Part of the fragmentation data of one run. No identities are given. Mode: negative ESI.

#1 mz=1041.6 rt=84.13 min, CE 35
strong (>30%): 857.3 631.2
medium (5-30%): 404.2 823.1 851.6
weak (<5%): 993.7 966.2

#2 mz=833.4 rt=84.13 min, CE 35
strong (>30%): 599.4 600.5
medium (5-30%): 590.8 816.7 774.0 504.7
weak (<5%): 803.6 729.7 786.6 422.0 692.8 748.6 764.8 517.9 815.2 776.7

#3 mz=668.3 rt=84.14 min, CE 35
strong (>30%): 447.1 262.2 598.8
medium (5-30%): 405.2 609.1 448.3 386.9 608.0 201.9 406.1 609.7 506.5 466.3

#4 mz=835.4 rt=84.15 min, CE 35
strong (>30%): 599.3
medium (5-30%): 600.4
weak (<5%): 589.6 592.1

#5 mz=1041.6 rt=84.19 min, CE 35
strong (>30%): 857.4 631.3
medium (5-30%): 587.3
weak (<5%): 545.3

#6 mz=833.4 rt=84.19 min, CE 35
strong (>30%): 599.4
medium (5-30%): 600.5 589.9 831.2
weak (<5%): 774.9 773.8

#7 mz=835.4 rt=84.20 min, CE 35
strong (>30%): 599.4 600.3
medium (5-30%): 601.3
weak (<5%): 591.0 632.4

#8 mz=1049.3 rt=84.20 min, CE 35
strong (>30%): 710.0 668.1
medium (5-30%): 507.1 727.9 525.0 669.2 626.0 447.2 943.3 948.1
weak (<5%): 815.3 598.8 653.7 970.3

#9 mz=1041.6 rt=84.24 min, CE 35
strong (>30%): 631.2 857.3
medium (5-30%): 587.1
weak (<5%): 369.8 929.3 936.1 856.3 799.3 851.1 940.1 1004.1 620.9

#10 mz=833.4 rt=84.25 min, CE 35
strong (>30%): 599.4 600.4
medium (5-30%): 590.0 592.1 774.0 714.1 460.7 785.8 462.9
weak (<5%): 682.7 802.4 346.0 791.3

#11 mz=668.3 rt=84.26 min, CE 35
strong (>30%): 447.2 262.1 465.1 626.2 406.1
medium (5-30%): 608.8 405.2 448.1 276.1 482.8 466.1 387.1 202.1 263.2 627.2 433.6 382.9 477.1 615.4 516.8
weak (<5%): 243.8 343.0

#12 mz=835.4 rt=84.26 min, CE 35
strong (>30%): 599.3
medium (5-30%): 600.4 590.9
weak (<5%): 589.8 591.8

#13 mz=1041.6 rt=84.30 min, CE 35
strong (>30%): 857.3 631.2
medium (5-30%): 937.7 587.4 592.1
weak (<5%): 960.8 939.6 955.8

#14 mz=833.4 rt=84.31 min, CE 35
strong (>30%): 599.4 600.4 590.2
medium (5-30%): 774.8 773.8 772.8 444.1 391.6 612.0 785.5 341.0
weak (<5%): 480.6 753.4 462.2 353.0 555.5 695.6 460.9 463.1 304.9 342.2

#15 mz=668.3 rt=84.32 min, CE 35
strong (>30%): 447.0 465.0 262.1 448.1 303.8 405.2
medium (5-30%): 611.5 580.6 591.0 402.2 572.3 384.2 257.9 345.2 428.6 244.0 219.9 627.2 626.3 304.7

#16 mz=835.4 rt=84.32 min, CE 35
strong (>30%): 599.3 600.5
medium (5-30%): 592.1 601.4 590.9 590.0 447.6
weak (<5%): 765.6 602.7

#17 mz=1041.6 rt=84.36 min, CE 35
strong (>30%): 631.4 857.3
medium (5-30%): 1026.2 630.6 724.0 927.7
weak (<5%): 950.7 976.1 979.4 539.6

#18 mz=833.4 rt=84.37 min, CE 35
strong (>30%): 599.3
medium (5-30%): 600.2 591.8 590.1 772.2 462.8
weak (<5%): 346.5 816.2 690.6 639.7 705.6 610.2

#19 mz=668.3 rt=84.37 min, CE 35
strong (>30%): 447.1 262.1
medium (5-30%): 405.2 626.8 465.0 511.8 625.4 609.9 585.0 202.1 203.0 304.0 274.0
weak (<5%): 274.9 189.4 219.6 521.0 318.8

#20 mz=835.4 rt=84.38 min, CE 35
strong (>30%): 599.4 600.4
medium (5-30%): 590.1 768.7 796.9 592.4
weak (<5%): 576.7 601.3

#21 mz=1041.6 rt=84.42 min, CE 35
strong (>30%): 631.3 857.0 857.6
medium (5-30%): 956.2 669.9
weak (<5%): 630.7 545.3 547.3 993.3 972.7

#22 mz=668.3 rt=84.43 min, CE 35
strong (>30%): 262.0 447.0 405.1 448.0 626.3
medium (5-30%): 599.1 610.9 366.0 480.0 465.1 364.7 304.1 627.4 651.0

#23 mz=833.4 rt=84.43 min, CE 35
strong (>30%): 599.3
medium (5-30%): 600.2
weak (<5%): 764.6 290.0 810.6

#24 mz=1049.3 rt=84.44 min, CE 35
strong (>30%): 668.1 710.1
medium (5-30%): 524.8 898.9 727.6 506.9 826.9 1002.6 828.7 669.3 807.3 466.2 863.2 465.2 696.9
weak (<5%): 322.2

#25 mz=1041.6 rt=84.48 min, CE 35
strong (>30%): 631.2 857.4
medium (5-30%): 856.8 587.1 797.9 538.9
weak (<5%): 529.5

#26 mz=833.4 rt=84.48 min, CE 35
strong (>30%): 599.2
medium (5-30%): 600.1 590.0 461.9 462.9
weak (<5%): 590.9

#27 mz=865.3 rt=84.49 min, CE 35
strong (>30%): 465.1 667.9 711.2 668.6 820.9 498.1 406.1 465.8 604.8
medium (5-30%): 507.1 803.8 728.9 323.1

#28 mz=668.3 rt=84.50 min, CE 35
strong (>30%): 447.3 405.1 261.8
medium (5-30%): 608.5 609.6 600.8 465.1 305.0 592.8 448.1 304.0 344.9 423.1 203.3 610.9 626.2 489.9 262.5

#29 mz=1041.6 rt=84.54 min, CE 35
strong (>30%): 857.3 631.2
weak (<5%): 529.3 820.5

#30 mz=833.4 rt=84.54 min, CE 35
strong (>30%): 599.4 600.4
medium (5-30%): 743.8 814.4
weak (<5%): 748.9 463.0 613.5

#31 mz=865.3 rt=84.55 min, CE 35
strong (>30%): 668.1 524.9 506.9 710.1
medium (5-30%): 669.3 525.7 519.5 321.8 625.7 423.7 604.8 661.1 846.9 729.0 845.3
weak (<5%): 608.8 508.1 711.4

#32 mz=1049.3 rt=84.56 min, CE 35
strong (>30%): 668.1 710.1 524.9
medium (5-30%): 709.3 739.7 854.4 506.9 321.4 806.4 728.9 669.0 969.9 626.0

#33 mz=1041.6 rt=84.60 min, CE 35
strong (>30%): 631.2 857.2
medium (5-30%): 587.0 501.0 797.6

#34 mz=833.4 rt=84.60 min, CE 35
strong (>30%): 599.3 600.5
medium (5-30%): 775.7 755.8 591.9 590.1 611.6 613.6 553.1 774.2 419.1 796.8

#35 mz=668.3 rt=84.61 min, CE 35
strong (>30%): 261.9 446.9 650.9 626.0 423.1
medium (5-30%): 608.7 598.3 304.1 465.1 201.8 499.3

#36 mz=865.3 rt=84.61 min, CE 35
strong (>30%): 710.0 668.1 669.1 524.8
medium (5-30%): 465.1 507.0 606.5 608.1 624.3 423.0 711.0 508.0 728.4 644.1
weak (<5%): 466.2 739.5 303.9

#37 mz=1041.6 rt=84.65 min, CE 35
strong (>30%): 631.3 857.2
medium (5-30%): 910.4 545.3

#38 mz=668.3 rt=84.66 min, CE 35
strong (>30%): 262.1 446.7 610.6 625.9 276.1 608.7 411.2 304.0 262.9
medium (5-30%): 322.1 405.3 244.2 465.3 269.0 348.9 300.3 448.2 479.7 432.7 429.1 344.8

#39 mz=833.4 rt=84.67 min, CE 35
strong (>30%): 599.3
medium (5-30%): 589.6 611.0 774.6 741.9 718.9
weak (<5%): 461.0

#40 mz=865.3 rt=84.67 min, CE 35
strong (>30%): 668.1 710.0
medium (5-30%): 669.1 464.9 466.2 606.6 507.4 589.9 607.6 345.6 847.1 646.0 648.9 524.7 422.8

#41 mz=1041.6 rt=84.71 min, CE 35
strong (>30%): 857.2 631.3
medium (5-30%): 545.5 720.3 369.9 850.8 556.7 669.5
weak (<5%): 894.2 945.4 497.1 904.7 587.3 857.8

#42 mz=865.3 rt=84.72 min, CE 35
strong (>30%): 668.2 710.1
medium (5-30%): 641.9 321.7 669.1 465.2 507.1 525.0 711.1 524.3

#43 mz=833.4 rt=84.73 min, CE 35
strong (>30%): 599.4 600.1
medium (5-30%): 786.9 610.1 590.9 404.8

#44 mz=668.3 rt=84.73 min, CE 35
strong (>30%): 447.1 262.1 627.2 608.7
medium (5-30%): 566.0 625.9 649.9 480.9 322.0 404.7 244.0 610.9 370.1 637.3 609.4 202.1 319.0

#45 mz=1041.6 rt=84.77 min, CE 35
strong (>30%): 631.1 857.2
medium (5-30%): 858.3 587.3 555.9 529.0 668.2 984.6
weak (<5%): 632.5 990.0 631.7

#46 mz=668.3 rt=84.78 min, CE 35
strong (>30%): 447.0 262.0 626.0 465.0
medium (5-30%): 404.9 479.8 466.2 531.7 600.4 322.4 539.2 651.3 244.0 263.1 447.7 303.8

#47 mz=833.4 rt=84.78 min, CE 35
strong (>30%): 599.2 600.3
medium (5-30%): 774.8 591.0 340.9 569.0 594.0
weak (<5%): 589.9 754.3

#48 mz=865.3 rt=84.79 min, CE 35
strong (>30%): 668.2 710.1
medium (5-30%): 507.2 626.0 525.2 711.4 508.1 423.1 608.2 669.1 524.5
weak (<5%): 304.2 476.0

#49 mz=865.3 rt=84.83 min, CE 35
strong (>30%): 668.1 709.8 524.7 669.1
medium (5-30%): 507.3 465.3 710.8 626.0 321.9 525.7 711.4 262.2
weak (<5%): 705.1 403.8 523.7

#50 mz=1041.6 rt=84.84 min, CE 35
strong (>30%): 631.2 857.4
medium (5-30%): 780.5 965.9 600.4 545.3
weak (<5%): 797.7 781.9

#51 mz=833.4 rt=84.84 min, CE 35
strong (>30%): 599.3
medium (5-30%): 600.3 591.0 590.0 592.0 786.7
weak (<5%): 641.1 460.8

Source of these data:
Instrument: Thermo Scientific LTQ FT
